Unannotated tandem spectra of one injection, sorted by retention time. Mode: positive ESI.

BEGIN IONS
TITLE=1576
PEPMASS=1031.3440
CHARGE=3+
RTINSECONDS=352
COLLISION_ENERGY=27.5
273.405 8
309.279 100
310.284 16
330.604 8
496.359 9
508.202 17
791.974 11
952.816 11
END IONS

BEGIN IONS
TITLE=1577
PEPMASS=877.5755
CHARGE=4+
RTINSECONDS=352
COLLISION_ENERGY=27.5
254.503 7
273.671 7
309.279 100
310.284 18
311.293 11
508.272 10
601.323 9
743.451 8
896.563 11
3297.575 12
END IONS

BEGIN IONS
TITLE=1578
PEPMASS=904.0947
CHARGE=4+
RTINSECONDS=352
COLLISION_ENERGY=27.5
274.128 11
283.267 11
309.279 100
310.282 25
396.218 14
558.589 13
1140.647 17
1262.434 15
1288.642 15
1313.620 14
1817.075 18
2741.627 20
END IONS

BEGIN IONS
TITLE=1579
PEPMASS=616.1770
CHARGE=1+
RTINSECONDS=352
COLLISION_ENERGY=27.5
83.115 19
91.953 36
163.114 19
164.069 21
270.243 22
297.870 23
388.059 20
408.992 23
513.101 23
616.178 100
END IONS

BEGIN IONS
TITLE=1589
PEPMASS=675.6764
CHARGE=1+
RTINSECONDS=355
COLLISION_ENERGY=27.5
83.086 50
89.082 26
90.012 30
91.950 49
111.118 33
184.074 100
185.077 53
304.232 35
338.343 79
587.132 38
END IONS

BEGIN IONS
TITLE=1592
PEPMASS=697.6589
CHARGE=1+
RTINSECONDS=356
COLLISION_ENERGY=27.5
59.016 10
66.999 11
91.948 14
91.953 29
280.784 14
360.325 100
END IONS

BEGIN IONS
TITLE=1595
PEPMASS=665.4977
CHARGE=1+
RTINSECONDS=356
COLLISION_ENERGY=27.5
59.967 6
91.952 23
409.259 15
459.764 7
463.831 7
665.498 100
END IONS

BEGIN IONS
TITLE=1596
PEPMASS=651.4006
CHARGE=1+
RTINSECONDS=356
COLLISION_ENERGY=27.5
91.949 78
91.956 33
96.091 19
136.901 17
184.074 37
615.425 95
651.400 100
END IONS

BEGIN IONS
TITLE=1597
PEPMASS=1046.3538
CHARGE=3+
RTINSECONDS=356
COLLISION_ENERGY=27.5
252.503 12
309.280 100
310.283 11
437.020 15
495.804 15
540.909 13
END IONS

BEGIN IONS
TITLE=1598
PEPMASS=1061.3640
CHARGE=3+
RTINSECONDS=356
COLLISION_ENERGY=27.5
229.625 10
240.115 10
263.939 9
309.280 100
310.284 19
347.690 12
782.963 14
825.497 13
1055.164 15
1493.969 14
END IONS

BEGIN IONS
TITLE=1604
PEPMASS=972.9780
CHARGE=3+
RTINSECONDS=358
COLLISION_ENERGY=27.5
204.464 6
309.280 100
310.283 11
362.814 7
461.387 7
2111.685 13
2835.234 12
END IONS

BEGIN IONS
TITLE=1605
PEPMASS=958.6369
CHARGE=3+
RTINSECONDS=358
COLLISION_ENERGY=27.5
309.280 100
310.283 24
461.098 8
743.763 8
1531.798 9
END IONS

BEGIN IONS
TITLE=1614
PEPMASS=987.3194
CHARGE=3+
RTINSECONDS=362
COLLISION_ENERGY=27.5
306.422 5
309.280 100
310.282 23
352.153 6
365.188 6
375.524 6
382.991 7
444.645 6
464.413 7
502.060 6
686.292 7
809.506 6
883.978 7
1050.901 9
2827.523 9
END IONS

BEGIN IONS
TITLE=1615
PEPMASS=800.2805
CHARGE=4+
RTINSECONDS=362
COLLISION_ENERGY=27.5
221.139 6
243.380 6
309.280 100
310.282 14
489.275 8
564.840 8
713.561 8
863.272 10
END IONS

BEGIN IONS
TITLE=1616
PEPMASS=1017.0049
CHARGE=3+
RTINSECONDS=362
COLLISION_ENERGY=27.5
309.279 100
310.282 12
962.032 9
1128.297 9
1139.047 10
1851.339 9
END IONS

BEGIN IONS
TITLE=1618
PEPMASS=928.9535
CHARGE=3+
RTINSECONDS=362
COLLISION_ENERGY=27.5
228.448 10
263.586 11
283.178 11
309.280 100
310.283 17
342.938 12
777.251 17
1994.744 16
2679.927 18
END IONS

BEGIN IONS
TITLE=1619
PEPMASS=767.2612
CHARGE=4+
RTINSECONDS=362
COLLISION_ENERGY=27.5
232.107 10
242.346 9
243.129 9
272.764 10
309.279 100
325.554 12
365.591 12
371.442 11
379.725 13
380.199 14
392.987 12
395.018 11
608.085 14
841.839 15
1114.561 17
1360.465 19
END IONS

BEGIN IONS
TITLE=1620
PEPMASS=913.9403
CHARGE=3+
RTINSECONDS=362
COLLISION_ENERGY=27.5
188.311 8
206.042 9
223.858 9
227.284 9
278.463 10
309.279 100
310.282 11
392.977 13
470.420 12
1063.797 12
1299.116 13
1387.067 12
2252.087 16
END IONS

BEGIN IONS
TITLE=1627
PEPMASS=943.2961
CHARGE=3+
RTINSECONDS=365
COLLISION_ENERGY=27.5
210.100 6
223.620 5
309.279 100
310.283 17
337.939 8
382.712 7
490.804 7
744.782 8
1197.948 8
END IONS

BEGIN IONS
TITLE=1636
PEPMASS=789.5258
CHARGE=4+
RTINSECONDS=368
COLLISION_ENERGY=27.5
231.055 6
232.316 7
283.262 9
309.279 100
310.283 20
481.442 8
847.845 10
END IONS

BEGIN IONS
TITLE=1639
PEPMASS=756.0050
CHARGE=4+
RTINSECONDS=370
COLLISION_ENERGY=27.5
309.279 100
1254.127 22
1307.757 21
1401.345 21
END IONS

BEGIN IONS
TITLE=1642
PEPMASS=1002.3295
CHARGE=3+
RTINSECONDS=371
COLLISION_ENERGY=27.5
283.175 5
309.280 100
310.283 14
782.918 5
821.904 4
1226.548 6
2411.984 8
2465.699 7
END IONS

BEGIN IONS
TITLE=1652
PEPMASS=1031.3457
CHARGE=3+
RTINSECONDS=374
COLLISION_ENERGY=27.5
237.078 7
309.279 100
310.283 17
633.991 8
828.378 10
1189.305 10
1247.327 9
1339.029 12
1887.291 10
2314.887 10
END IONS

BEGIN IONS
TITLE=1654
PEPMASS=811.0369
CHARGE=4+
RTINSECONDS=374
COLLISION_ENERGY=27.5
251.247 12
284.624 12
309.280 100
310.281 16
418.727 12
511.082 13
633.975 13
1360.512 16
1733.673 17
END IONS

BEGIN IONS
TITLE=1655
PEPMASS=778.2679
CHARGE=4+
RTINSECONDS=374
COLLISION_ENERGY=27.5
309.279 100
310.284 21
432.845 12
466.158 14
512.131 13
594.509 12
2284.753 16
END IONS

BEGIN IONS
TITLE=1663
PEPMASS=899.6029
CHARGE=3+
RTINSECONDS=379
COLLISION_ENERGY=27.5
204.961 6
283.264 9
309.279 100
310.281 9
407.755 8
523.549 10
534.322 10
853.020 12
882.981 11
1194.415 11
1474.428 13
1893.663 14
2490.517 20
END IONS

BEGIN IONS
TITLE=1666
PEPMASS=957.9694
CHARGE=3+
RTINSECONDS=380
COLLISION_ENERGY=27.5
249.348 3
278.089 3
281.745 3
309.279 100
310.283 13
327.205 5
381.876 4
447.629 4
482.074 4
2862.636 6
END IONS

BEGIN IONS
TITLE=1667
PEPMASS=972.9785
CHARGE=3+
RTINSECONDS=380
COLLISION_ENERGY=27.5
283.178 4
298.012 4
309.280 100
310.284 16
422.338 4
491.730 4
492.549 4
528.129 4
703.580 4
830.989 4
859.977 5
1592.155 6
1715.032 5
1732.803 6
1949.448 6
END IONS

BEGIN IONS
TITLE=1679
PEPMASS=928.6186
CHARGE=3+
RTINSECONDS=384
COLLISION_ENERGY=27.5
245.632 3
278.797 4
309.279 100
310.284 13
315.673 4
503.317 5
668.444 5
779.662 4
1119.921 5
1827.911 6
2783.510 6
END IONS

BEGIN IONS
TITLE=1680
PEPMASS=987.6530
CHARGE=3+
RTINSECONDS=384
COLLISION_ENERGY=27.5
235.283 4
283.176 4
309.279 100
310.283 12
681.472 5
882.565 7
END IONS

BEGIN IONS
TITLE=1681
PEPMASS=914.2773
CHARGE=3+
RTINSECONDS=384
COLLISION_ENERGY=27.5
258.166 5
261.137 4
284.074 5
287.150 5
309.280 100
310.284 15
345.014 5
448.396 6
690.748 7
1443.315 8
1857.795 9
2250.468 9
END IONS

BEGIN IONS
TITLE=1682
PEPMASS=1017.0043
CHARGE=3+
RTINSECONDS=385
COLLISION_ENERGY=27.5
284.159 9
309.280 100
310.282 17
384.413 9
1776.013 12
END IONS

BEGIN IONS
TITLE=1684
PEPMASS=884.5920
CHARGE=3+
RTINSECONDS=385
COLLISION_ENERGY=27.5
230.030 8
258.056 8
309.280 100
310.285 25
408.130 10
491.381 11
528.924 10
538.884 10
826.713 11
838.831 12
1593.277 16
2331.120 13
END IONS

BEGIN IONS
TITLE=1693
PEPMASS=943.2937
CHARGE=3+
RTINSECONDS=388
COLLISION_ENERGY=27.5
209.859 3
215.244 4
286.193 4
309.280 100
310.282 14
353.363 5
394.564 4
490.448 5
1483.661 6
END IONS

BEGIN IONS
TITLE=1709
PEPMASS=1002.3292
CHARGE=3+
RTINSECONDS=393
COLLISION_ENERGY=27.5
272.786 16
309.280 100
310.286 30
316.722 17
328.793 16
340.175 17
340.639 17
402.304 19
416.821 19
507.205 22
887.426 21
979.383 25
1605.693 25
2234.941 27
2704.609 32
END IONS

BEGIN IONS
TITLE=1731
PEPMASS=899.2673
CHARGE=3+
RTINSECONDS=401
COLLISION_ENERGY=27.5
207.351 6
309.279 100
310.283 14
655.971 9
870.394 9
END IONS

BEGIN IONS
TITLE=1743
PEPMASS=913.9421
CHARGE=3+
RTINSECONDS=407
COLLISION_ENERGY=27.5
309.280 100
388.797 14
441.237 12
1041.315 11
1261.827 14
1267.582 12
1965.895 14
END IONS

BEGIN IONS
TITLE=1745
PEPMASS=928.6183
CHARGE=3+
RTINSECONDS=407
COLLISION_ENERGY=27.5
208.305 11
227.346 13
232.843 14
268.732 14
275.941 13
309.279 100
310.283 24
339.291 13
371.232 13
414.420 12
448.645 15
453.514 16
890.264 17
1119.481 18
END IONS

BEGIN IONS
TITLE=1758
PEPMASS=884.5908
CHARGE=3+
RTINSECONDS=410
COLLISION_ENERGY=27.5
187.241 12
262.916 13
309.278 100
310.283 23
391.276 17
438.552 16
494.325 19
532.702 18
649.616 21
END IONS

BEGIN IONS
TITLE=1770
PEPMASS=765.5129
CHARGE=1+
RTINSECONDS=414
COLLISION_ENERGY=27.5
56.004 3
86.096 21
91.950 7
146.982 19
184.073 6
514.461 100
638.453 61
697.525 15
END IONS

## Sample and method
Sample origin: Mus musculus
Instrument: Thermo Q Exactive Orbitrap
Sample: material: blood plasma; treatment: vehicle; medium: high-fat diet; chromatography: Reversed phase; Thermo Acclaim C30 (150 x 2.1mm,3um); diet: HFD; sample source: Plasma
Study: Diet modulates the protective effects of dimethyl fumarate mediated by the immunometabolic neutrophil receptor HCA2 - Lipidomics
